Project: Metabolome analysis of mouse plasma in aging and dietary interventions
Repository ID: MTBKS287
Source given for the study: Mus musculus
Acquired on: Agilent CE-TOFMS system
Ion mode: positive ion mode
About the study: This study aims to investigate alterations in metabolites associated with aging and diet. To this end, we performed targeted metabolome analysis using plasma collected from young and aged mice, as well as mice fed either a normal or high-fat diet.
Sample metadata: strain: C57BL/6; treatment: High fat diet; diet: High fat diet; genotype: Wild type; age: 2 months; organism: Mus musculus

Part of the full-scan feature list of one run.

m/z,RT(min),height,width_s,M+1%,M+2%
297.245,8.94,2.3e3,5,-,-
67.503,8.97,2.2e3,5,-,-
377.322,8.98,2.8e3,5,-,-
66.554,9.03,4.9e3,3,-,-
67.214,9.03,3.3e3,5,-,-
116.986,9.04,4.3e3,4,-,-
66.940,9.04,3.4e3,5,-,-
267.228,9.07,2.5e3,8,-,-
65.968,9.09,9.1e3,3,-,-
153.035,9.12,6.2e3,5,-,-
66.371,9.13,6.5e3,13,-,-
116.996,9.13,5.5e3,7,-,-
67.219,9.13,2.8e3,6,-,-
69.000,9.14,5.1e3,10,-,-
67.413,9.14,2.5e3,5,-,-
97.203,9.14,2.4e3,9,-,-
153.031,9.17,6.3e3,14,-,-
165.013,9.17,2.6e3,26,-,-
425.213,9.20,7.1e3,15,-,-
297.239,9.21,2.9e3,11,-,-
67.332,9.21,2.6e3,7,-,-
66.502,9.22,5.3e3,6,-,-
66.465,9.25,5.4e3,6,-,-
67.025,9.28,3.3e3,4,-,-
66.253,9.29,7.9e3,8,-,-
425.220,9.29,6.6e3,11,-,-
66.230,9.31,8.5e3,15,-,-
182.033,9.31,3.2e3,82,-,-
64.942,9.31,2.3e3,7,-,-
165.014,9.31,2.3e3,6,-,-
68.996,9.32,5.2e3,13,-,-
391.344,9.32,2.5e3,1770,-,-
457.346,9.33,2.6e3,5,-,-
129.033,9.34,5.9e3,294,-,-
93.050,9.35,3.8e3,4,-,-
66.441,9.37,5.7e3,6,-,-
297.239,9.38,2.7e3,5,-,-
107.072,9.39,3.6e3,13,-,-
67.455,9.39,2.2e3,7,-,-
66.253,9.40,7.9e3,4,-,-
197.229,9.40,2.4e3,63,-,-
66.418,9.41,6.3e3,5,-,-
83.149,9.42,2.6e3,47,-,-
68.997,9.43,5.2e3,5,-,-
66.559,9.43,5.0e3,6,-,-
153.035,9.44,6.4e3,7,-,-
107.069,9.44,3.9e3,11,-,-
116.996,9.45,5.5e3,15,-,-
93.050,9.45,3.5e3,5,-,-
165.014,9.45,2.5e3,4,-,-
164.984,9.45,2.2e3,4,-,-
135.028,9.48,3.1e3,7,-,-
64.896,9.50,2.3e3,3,-,-
66.827,9.52,3.8e3,7,-,-
66.019,9.54,8.8e3,3,-,-
125.039,9.54,2.8e3,71,-,-
385.298,9.54,2.2e3,4,39,-
68.018,9.55,4.0e3,15,-,-
68.070,9.55,2.6e3,7,-,-
267.228,9.57,2.4e3,9,-,-
197.229,9.57,2.3e3,7,-,-
153.035,9.59,6.3e3,10,-,-
162.991,9.59,4.5e3,18,-,-
425.219,9.60,6.8e3,9,-,-
66.361,9.60,6.6e3,7,-,-
66.408,9.60,5.9e3,6,-,-
84.961,9.60,3.0e3,47,-,-
66.324,9.61,6.7e3,5,-,-
165.059,9.61,5.2e3,5,-,-
164.984,9.61,3.1e3,23,-,-
385.291,9.61,2.5e3,23,-,-
97.171,9.63,3.8e3,15,-,-
135.023,9.63,3.0e3,4,-,-
165.013,9.63,2.7e3,23,-,-
107.072,9.64,3.8e3,16,-,-
297.245,9.64,2.7e3,17,-,-
66.719,9.67,4.1e3,5,-,-
93.051,9.67,3.5e3,16,-,-
51.106,9.67,2.4e3,87,-,-
67.427,9.68,2.4e3,6,-,-
153.031,9.69,6.0e3,10,-,-
68.072,9.69,2.9e3,8,-,-
62.061,9.70,7.7e3,5,-,-
67.162,9.71,3.5e3,5,-,-
67.370,9.71,2.6e3,9,-,-
68.022,9.72,4.1e3,17,-,-
97.216,9.72,2.6e3,9,-,-
69.056,9.74,7.8e3,327,-,-
66.700,9.77,4.1e3,7,-,-
297.239,9.77,2.7e3,48,-,-
107.069,9.78,4.0e3,8,-,-
457.353,9.78,2.8e3,27,-,-
135.023,9.79,2.7e3,6,-,-
64.867,9.79,2.3e3,8,-,-
87.082,9.80,2.7e3,19,-,-
116.996,9.81,5.2e3,7,-,-
67.285,9.81,2.8e3,7,-,-
421.354,9.81,2.5e3,165,33,-
66.024,9.82,9.0e3,5,-,-
153.030,9.82,6.5e3,5,-,-
162.990,9.82,4.5e3,42,-,-
97.173,9.82,4.1e3,7,-,-
83.149,9.82,2.6e3,51,-,-
197.229,9.85,2.4e3,23,-,-
183.211,9.88,2.5e3,139,-,-
66.931,9.89,3.3e3,5,-,-
67.503,9.89,2.3e3,5,-,-
64.018,9.90,3.5e3,61,-,-
101.014,9.90,2.2e3,4,-,-
116.996,9.91,5.5e3,7,-,-
67.493,9.92,2.4e3,3,-,-
377.330,9.95,3.3e3,195,-,-
67.025,9.95,3.2e3,7,-,-
267.228,9.95,2.4e3,9,-,-
66.775,9.97,3.8e3,7,-,-
67.370,9.98,2.6e3,4,-,-
457.353,9.99,2.9e3,19,-,-
107.069,10.00,3.4e3,3,-,-
75.081,10.01,5.8e3,91,-,-
67.219,10.03,2.8e3,6,-,-
64.914,10.03,2.3e3,3,-,-
66.483,10.04,5.5e3,7,-,-
182.033,10.04,3.0e3,21,-,-
84.959,10.04,2.6e3,9,-,-
385.299,10.04,2.4e3,8,36,-
135.023,10.05,3.4e3,12,-,-
107.073,10.05,3.3e3,5,-,-
93.050,10.07,3.7e3,15,-,-
67.252,10.08,3.0e3,7,-,-
76.076,10.10,8.1e3,3,-,-
66.841,10.10,3.6e3,6,-,-
60.082,10.10,3.1e3,13,-,-
68.019,10.11,3.7e3,5,-,-
64.980,10.11,2.6e3,5,-,-
125.039,10.12,2.9e3,100,-,-
205.196,10.13,8.8e3,519,-,-
66.752,10.13,3.8e3,8,-,-
66.296,10.14,7.0e3,7,-,-
107.069,10.14,4.0e3,5,-,-
67.026,10.17,3.2e3,5,-,-
66.432,10.18,5.7e3,3,-,-
66.469,10.18,5.5e3,7,-,-
116.986,10.18,4.0e3,5,-,-
69.000,10.19,4.8e3,3,-,-
425.213,10.20,7.0e3,14,25,-
153.035,10.20,6.4e3,27,-,-
66.643,10.20,4.5e3,6,-,-
122.059,10.20,3.0e3,247,-,-
66.319,10.22,6.9e3,7,-,-
267.234,10.22,2.3e3,7,-,-
68.022,10.23,4.4e3,22,-,-
385.291,10.23,2.6e3,15,-,-
66.024,10.24,8.7e3,7,-,-
66.314,10.25,6.9e3,5,-,-
153.031,10.27,7.3e3,3,-,-
135.028,10.27,3.2e3,25,-,-
203.078,10.27,2.2e3,20,-,-
153.035,10.29,7.0e3,7,-,-
116.996,10.29,4.9e3,10,-,-
64.019,10.30,2.8e3,18,-,-
64.849,10.30,2.2e3,3,-,-
67.304,10.31,2.7e3,5,-,-
93.053,10.32,3.7e3,9,-,-
87.081,10.32,2.8e3,17,-,-
165.014,10.32,2.6e3,10,-,-
57.052,10.33,5.0e3,3,-,-
141.111,10.33,4.5e3,3,-,-
75.079,10.34,5.2e3,4,-,-
67.200,10.34,3.2e3,7,-,-
67.181,10.35,3.2e3,5,-,-
162.995,10.37,3.1e3,5,-,-
67.025,10.39,3.2e3,4,-,-
67.309,10.39,2.8e3,7,-,-
267.228,10.39,2.5e3,27,-,-
66.983,10.40,3.3e3,5,-,-
164.992,10.41,2.5e3,5,-,-
67.380,10.44,2.4e3,7,-,-
67.138,10.45,4.6e3,5,-,-
162.990,10.45,3.9e3,5,-,-
67.219,10.45,3.0e3,19,-,-
182.038,10.45,2.6e3,9,-,-
153.035,10.47,6.3e3,15,-,-
67.436,10.47,2.4e3,5,-,-
66.408,10.49,6.0e3,11,-,-
66.634,10.50,4.5e3,11,-,-
67.276,10.50,2.8e3,11,-,-
182.033,10.50,2.7e3,5,-,-
97.203,10.50,2.5e3,5,-,-
67.408,10.50,2.4e3,5,-,-
66.328,10.51,6.9e3,6,-,-
197.229,10.51,2.5e3,55,-,-
51.106,10.52,2.4e3,48,-,-
147.363,10.54,6.2e3,3,-,-
130.086,10.54,3.0e3,3,-,-
84.077,10.55,3.3e3,51,-,-
116.986,10.57,5.6e3,7,-,-
93.053,10.57,3.4e3,9,-,-
64.016,10.59,3.3e3,18,-,-
66.024,10.60,8.9e3,6,-,-
97.216,10.60,2.4e3,5,-,-
